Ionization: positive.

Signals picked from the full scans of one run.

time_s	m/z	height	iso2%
953	616.536	6.1e1	-
953	702.621	5.4e1	-
953	609.574	4.5e1	-
953	677.635	2.7e1	-
953	744.678	1.6e1	-
953	705.652	1.5e1	-
953	569.437	1.2e1	-
954	567.525	4.8e1	-
954	413.248	3.9e1	-
954	494.439	3.5e1	-
954	523.478	2.7e1	-
954	712.612	2.3e1	-
954	226.948	2.1e1	-
954	103.966	1.4e1	-
954	666.627	5.4e1	-
954	565.520	5.3e1	-
954	647.573	4.3e1	-
954	603.526	3.6e1	-
954	691.637	2.6e1	-
954	715.157	1.4e1	-
954	101.013	1.3e1	-
955	574.503	5.4e1	-
955	526.501	4.5e1	-
955	534.472	3.8e1	-
955	631.551	3.5e1	-
955	650.604	5.8e1	-
955	442.306	2.8e1	-
955	101.514	1.7e1	-
955	165.995	1.6e1	-
956	581.537	5.6e1	-
956	522.462	5.4e1	-
956	658.573	3.9e1	-
956	528.519	2.2e1	-
956	406.314	2.0e1	-
956	114.017	1.2e1	-
956	660.598	6.1e1	-
956	644.562	5.6e1	-
956	607.554	4.8e1	-
956	129.992	1.8e1	-
956	245.881	1.4e1	-
956	419.284	1.2e1	-
957	560.471	4.5e1	-
957	600.511	3.8e1	-
957	813.444	3.7e1	-
957	570.541	3.1e1	-
957	535.467	2.7e1	-
957	113.020	2.6e1	-
957	561.486	2.4e1	-
957	115.968	1.4e1	-
957	758.672	1.3e1	-
957	704.650	3.6e1	-
957	663.603	3.1e1	-
957	182.194	2.1e1	-
957	301.138	1.7e1	-
957	136.022	1.3e1	-
957	468.434	1.3e1	-
957	138.981	9.0e0	-
958	690.635	4.4e1	-
958	285.285	3.6e1	-
958	700.624	3.3e1	-
958	145.956	2.4e1	-
958	734.673	2.3e1	-
958	624.601	5.5e1	-
958	644.572	4.3e1	-
958	656.561	3.8e1	-
958	692.654	3.3e1	-
958	146.982	3.0e1	-
958	511.474	2.6e1	-
958	338.323	2.5e1	-
958	613.609	1.2e1	-
959	638.618	6.0e1	-
959	143.961	5.4e1	-
959	184.983	5.3e1	-
959	591.525	4.2e1	-
959	617.538	3.7e1	-
959	589.516	3.4e1	-
959	583.549	2.9e1	-
959	532.451	2.6e1	-
959	783.528	1.2e1	-
959	171.146	1.1e1	-
960	596.577	6.0e1	-
960	630.556	5.3e1	-
960	615.521	3.0e1	-
960	643.549	2.9e1	-
960	649.593	4.2e1	-
960	575.495	2.8e1	-
960	223.982	2.3e1	-
960	681.654	1.4e1	-
960	749.640	1.3e1	-
961	678.636	5.8e1	-
961	593.536	4.6e1	-
961	553.506	3.6e1	-
961	699.595	2.6e1	-
961	485.324	2.5e1	-
961	629.529	2.4e1	-
961	499.479	1.5e1	-
961	472.454	1.1e1	-
961	526.492	4.9e1	-
961	551.492	4.2e1	-
961	560.478	3.9e1	-
961	508.454	3.9e1	-
961	549.476	3.5e1	-
961	657.557	2.7e1	-
961	170.099	1.7e1	-
961	101.016	1.1e1	-
961	454.403	1.0e1	-
961	752.641	9.1e0	-
962	548.480	5.8e1	-
962	574.492	4.6e1	-
962	512.487	4.5e1	-
962	692.643	4.3e1	-
962	546.474	3.8e1	-
962	600.504	3.7e1	-
962	112.522	2.1e1	-
962	652.612	5.7e1	-
962	630.548	5.7e1	-
962	633.572	4.0e1	-
962	570.548	3.3e1	-
962	146.981	3.2e1	-
962	186.976	2.5e1	-
962	541.518	2.3e1	-
962	182.963	2.2e1	-
962	223.986	1.9e1	-
963	635.586	5.4e1	-
963	676.626	5.3e1	-
963	605.539	4.5e1	-
963	645.561	3.9e1	-
963	679.651	2.6e1	-
963	528.515	2.5e1	-
963	691.649	2.0e1	-
963	136.025	1.7e1	-
963	478.402	1.3e1	-
964	640.584	3.4e1	-
964	651.590	3.3e1	-
964	537.480	3.2e1	-
964	549.485	2.9e1	-
964	229.133	2.4e1	-
964	129.994	1.6e1	-
964	171.158	9.1e0	-
964	577.508	4.4e1	-
964	623.571	4.2e1	-
964	651.605	3.7e1	-
964	586.495	3.5e1	-
964	720.674	3.4e1	-
964	157.087	1.5e1	-
964	470.439	1.1e1	-
965	597.566	3.3e1	-
965	598.595	2.7e1	-
965	115.969	1.2e1	-
965	184.984	4.4e1	-
965	551.498	3.9e1	-
965	525.486	3.4e1	-
965	675.618	2.6e1	-
965	740.661	1.6e1	-
965	100.019	1.5e1	-
966	658.578	4.8e1	-
966	534.463	4.4e1	-
966	688.619	3.9e1	-
966	494.443	2.5e1	-
966	730.655	2.4e1	-
966	102.134	1.8e1	-
966	182.190	1.6e1	-
966	500.489	1.5e1	-
966	124.098	7.1e0	-
966	678.628	5.7e1	-
966	623.581	4.8e1	-
966	663.613	4.7e1	-
966	631.562	3.5e1	-
966	182.958	2.6e1	-
966	103.958	2.2e1	-
967	605.533	4.6e1	-
967	600.493	3.9e1	-
967	716.632	3.7e1	-
967	563.503	3.3e1	-
967	549.467	2.7e1	-
967	245.877	1.2e1	-
967	273.160	3.2e1	-
967	556.550	2.9e1	-
967	698.604	2.9e1	-
967	158.966	2.6e1	-
967	265.953	2.3e1	-
967	699.591	1.9e1	-
967	617.383	1.7e1	-
968	610.581	5.8e1	-
968	621.565	5.2e1	-
968	676.611	5.1e1	-
968	614.513	4.4e1	-
968	672.586	4.2e1	-
968	569.548	3.8e1	-
968	601.498	3.3e1	-
968	718.642	3.1e1	-
968	523.463	2.5e1	-
968	673.598	2.5e1	-
968	626.632	1.9e1	-
968	695.575	1.2e1	-
968	688.607	4.6e1	-
968	702.625	3.4e1	-
968	546.456	3.0e1	-
968	541.511	2.8e1	-
968	511.460	2.7e1	-
968	714.639	2.6e1	-
968	544.442	2.3e1	-
968	587.498	2.2e1	-
968	136.030	1.3e1	-
968	813.644	1.2e1	-
968	304.966	1.0e1	-
969	548.476	4.8e1	-
969	679.625	3.1e1	-
969	397.280	2.1e1	-
969	556.429	1.8e1	-
969	653.522	1.6e1	-
969	644.562	5.1e1	-
969	672.578	4.7e1	-
969	642.550	4.3e1	-
969	146.986	3.3e1	-
969	657.556	2.9e1	-
969	684.589	2.6e1	-
969	182.187	2.0e1	-
970	593.541	5.5e1	-
970	666.632	5.3e1	-
970	574.493	4.9e1	-
970	583.562	3.5e1	-
970	643.533	3.3e1	-
970	589.508	3.1e1	-
970	716.649	3.0e1	-
970	310.304	2.3e1	-
970	609.563	5.3e1	-
970	631.551	4.0e1	-
970	586.503	3.5e1	-
970	102.132	2.2e1	-
970	571.456	1.6e1	-
970	443.302	1.1e1	-
971	607.557	5.7e1	-
971	674.604	5.2e1	-
971	524.479	5.2e1	-
971	647.583	4.2e1	-
971	661.599	3.8e1	-
971	532.453	3.0e1	-
971	575.496	3.5e1	-
971	514.504	2.8e1	-
971	547.463	2.5e1	-
971	655.549	2.2e1	-
972	555.535	3.8e1	-
972	673.580	2.8e1	-
972	521.442	1.7e1	-
972	545.454	1.5e1	-
972	186.142	1.5e1	-
972	715.160	1.4e1	-
972	630.548	5.2e1	-
972	560.474	4.5e1	-
972	700.601	2.9e1	-
972	265.956	2.8e1	-
972	732.689	2.4e1	-
972	145.956	1.7e1	-
973	686.597	4.2e1	-
973	656.565	3.8e1	-
973	512.483	3.6e1	-
973	537.486	3.3e1	-
973	507.435	1.4e1	-
973	493.427	1.3e1	-
973	105.962	1.2e1	-
973	581.547	4.6e1	-
973	614.525	4.0e1	-
973	718.648	3.7e1	-
973	146.982	2.9e1	-
973	559.449	2.3e1	-
973	136.025	1.9e1	-
973	217.108	7.6e0	-
974	540.519	5.2e1	-
974	567.534	4.3e1	-
974	553.515	3.5e1	-
974	665.604	3.5e1	-
974	699.584	2.5e1	-
974	158.962	2.4e1	-
974	441.274	3.3e1	-
974	555.522	3.1e1	-
974	667.629	3.0e1	-
974	584.564	2.3e1	-
975	609.576	4.6e1	-
975	139.993	4.2e1	-
975	413.253	2.8e1	-
975	535.468	2.5e1	-
975	494.442	2.4e1	-
975	142.992	9.1e0	-
975	600.503	3.5e1	-
975	546.466	3.5e1	-
975	633.112	2.8e1	-
975	573.480	2.7e1	-
975	735.627	2.1e1	-
975	584.596	1.8e1	-
975	500.497	1.7e1	-
976	647.577	5.0e1	-
976	563.489	4.4e1	-
976	553.506	3.9e1	-
976	639.625	2.5e1	-
976	626.504	2.4e1	-
976	527.495	1.8e1	-
976	182.960	1.8e1	-
976	630.559	5.4e1	-
976	587.490	3.0e1	-
976	686.616	3.0e1	-
976	734.669	2.4e1	-
976	506.438	1.8e1	-
977	536.479	5.4e1	-
977	702.630	3.6e1	-
977	140.998	2.3e1	-
977	518.440	1.8e1	-
977	596.566	6.0e1	-
977	637.582	5.3e1	-
977	588.501	5.0e1	-
977	690.631	4.7e1	-
977	692.642	4.7e1	-
977	680.632	4.3e1	-
977	612.577	4.3e1	-
977	508.452	3.6e1	-
977	541.512	2.4e1	-
977	223.986	1.7e1	-
977	419.298	1.5e1	-
978	526.501	4.9e1	-
978	631.558	3.9e1	-
978	703.625	3.0e1	-
978	129.992	2.9e1	-
978	525.486	2.6e1	-
978	243.879	2.0e1	-
978	511.472	1.9e1	-
978	142.996	7.7e0	-
978	638.607	6.0e1	-
978	672.592	4.2e1	-
978	629.550	3.1e1	-
978	103.961	2.6e1	-
978	229.138	2.5e1	-
978	523.462	2.3e1	-
978	124.087	1.1e1	-
978	821.477	1.0e1	-
979	623.578	6.0e1	-
979	674.598	4.5e1	-
979	678.618	4.5e1	-
979	547.457	2.8e1	-
979	102.131	1.8e1	-
979	540.507	5.0e1	-
979	688.623	4.3e1	-
979	725.612	1.5e1	-
979	542.420	1.2e1	-
979	557.555	9.1e0	-
980	427.282	2.8e1	-
980	506.452	2.5e1	-
980	613.514	2.3e1	-
980	621.371	1.9e1	-
980	186.145	1.5e1	-
980	729.557	1.2e1	-
980	536.486	5.2e1	-
980	574.501	4.4e1	-
980	714.622	4.3e1	-
980	659.568	3.6e1	-
980	587.476	3.4e1	-
980	508.456	3.2e1	-
980	102.100	1.6e1	-
980	105.958	1.3e1	-
981	229.135	2.8e1	-
981	546.456	2.6e1	-
981	572.479	2.6e1	-
981	215.123	2.5e1	-
981	605.531	4.8e1	-
981	672.581	4.4e1	-
981	520.450	3.5e1	-
981	441.284	2.9e1	-
981	728.638	2.4e1	-
981	430.894	1.8e1	-
981	711.636	1.5e1	-
981	469.883	8.1e0	-
982	522.467	4.6e1	-
982	595.554	4.4e1	-
982	673.581	3.2e1	-
982	226.950	3.1e1	-
982	497.463	1.9e1	-
982	521.445	1.8e1	-
982	457.277	1.2e1	-
982	664.611	5.4e1	-
982	567.524	4.3e1	-
982	684.579	3.9e1	-
982	600.511	3.8e1	-
982	184.982	2.9e1	-
982	496.443	2.7e1	-
982	555.538	2.5e1	-
982	558.470	2.3e1	-
982	927.178	1.6e1	-
982	149.934	1.1e1	-
982	436.350	1.0e1	-
982	331.196	9.1e0	-
983	576.513	6.0e1	-
983	676.610	5.0e1	-
983	548.488	5.0e1	-
983	577.508	4.5e1	-
983	553.510	3.9e1	-
983	704.642	3.8e1	-
983	718.660	3.2e1	-
983	549.476	3.1e1	-
983	760.696	2.2e1	-
983	626.152	2.0e1	-
983	562.495	6.0e1	-
